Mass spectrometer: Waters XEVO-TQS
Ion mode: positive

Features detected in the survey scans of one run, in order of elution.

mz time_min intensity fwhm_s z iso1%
174.287 0.59 2.1e6 18 - -
218.025 0.59 2.0e6 16 - -
172.622 0.59 1.9e6 14 - -
55.745 0.59 1.8e6 10 - -
195.228 0.59 1.6e6 12 - -
226.926 0.59 1.6e6 12 - -
161.671 0.59 1.5e6 10 - -
182.164 0.59 1.5e6 27 - -
60.356 0.63 3.7e7 14 - -
58.755 0.63 1.8e7 12 - -
178.770 0.63 8.8e6 12 - -
157.701 0.63 8.7e6 18 - -
60.804 0.63 7.1e6 14 - -
60.484 0.63 6.9e6 14 - -
158.277 0.63 6.5e6 18 - -
58.499 0.63 5.7e6 14 - -
60.548 0.63 5.3e6 14 - -
61.317 0.63 5.0e6 16 - -
117.163 0.63 4.3e6 27 - -
61.381 0.63 4.2e6 14 - -
175.696 0.63 3.8e6 10 - -
176.144 0.63 3.6e6 16 - -
173.583 0.63 3.2e6 12 - -
179.538 0.63 2.7e6 16 - -
157.381 0.63 2.4e6 8 - -
73.869 0.63 2.4e6 18 - -
56.257 0.63 2.0e6 12 - -
196.508 0.63 2.0e6 43 - -
174.991 0.63 1.7e6 18 - -
336.807 0.63 1.7e6 22 - -
217.769 0.63 1.7e6 10 - -
215.143 0.63 1.7e6 22 - -
181.651 0.63 1.6e6 24 - -
216.936 0.63 1.5e6 14 - -
145.213 0.63 1.4e6 12 - -
149.055 0.63 1.2e6 24 - -
60.036 0.66 5.8e7 16 - -
59.779 0.66 5.3e7 14 - -
60.228 0.66 5.3e7 16 - -
59.395 0.66 2.0e7 14 - -
59.075 0.66 1.8e7 16 - -
59.459 0.66 1.7e7 14 - -
59.011 0.66 1.7e7 14 - -
58.819 0.66 1.6e7 14 - -
61.060 0.66 7.5e6 16 - -
60.740 0.66 7.3e6 18 - -
61.124 0.66 6.5e6 16 - -
60.996 0.66 6.4e6 14 - -
199.006 0.66 5.1e6 16 - -
117.227 0.66 3.6e6 27 - -
175.504 0.66 3.5e6 12 - -
116.843 0.66 3.3e6 45 - -
175.760 0.66 2.7e6 14 - -
87.127 0.66 2.4e6 12 - -
56.065 0.66 2.4e6 16 - -
116.651 0.66 2.1e6 45 - -
205.217 0.66 2.0e6 22 - -
175.568 0.66 1.9e6 18 - -
176.528 0.66 1.8e6 20 - -
197.405 0.66 1.7e6 14 - -
195.035 0.66 1.6e6 8 - -
219.177 0.66 1.6e6 31 - -
200.543 0.66 1.6e6 18 - -
182.036 0.66 1.6e6 27 - -
189.144 0.70 2.8e6 16 - -
200.607 0.70 2.6e6 14 - -
135.031 0.70 1.9e6 20 - -
117.739 0.70 1.7e6 33 - -
117.803 0.70 1.6e6 18 - -
178.257 0.70 1.4e6 16 - -
175.184 0.70 1.3e6 16 - -
182.292 0.70 1.3e6 14 - -
227.438 0.73 1.7e6 10 - -
159.174 0.73 1.6e6 18 - -
280.138 0.73 1.2e6 10 - -
139.834 0.76 1.1e7 12 - -
139.898 0.76 8.6e6 12 - -
139.577 0.76 8.1e6 14 - -
140.154 0.76 7.1e6 12 - -
140.282 0.76 6.7e6 14 - -
189.080 0.76 2.7e6 31 - -
284.813 0.76 2.4e6 22 - -
141.178 0.76 1.9e6 8 - -
97.950 0.76 1.6e6 8 - -
285.517 0.76 1.5e6 12 - -
139.962 0.80 9.5e6 12 - -
140.090 0.80 9.3e6 12 - -
140.026 0.80 8.8e6 14 - -
139.706 0.80 8.1e6 12 - -
139.770 0.80 7.1e6 12 - -
139.513 0.80 6.7e6 10 - -
139.449 0.80 5.2e6 12 - -
200.415 0.80 3.1e6 33 - -
156.036 0.80 2.0e6 16 - -
128.755 0.80 1.8e6 10 - -
219.049 0.80 1.8e6 20 - -
156.228 0.80 1.6e6 14 - -
155.844 0.80 1.6e6 14 - -
604.437 0.80 1.5e6 12 - -
139.642 0.83 7.8e6 12 - -
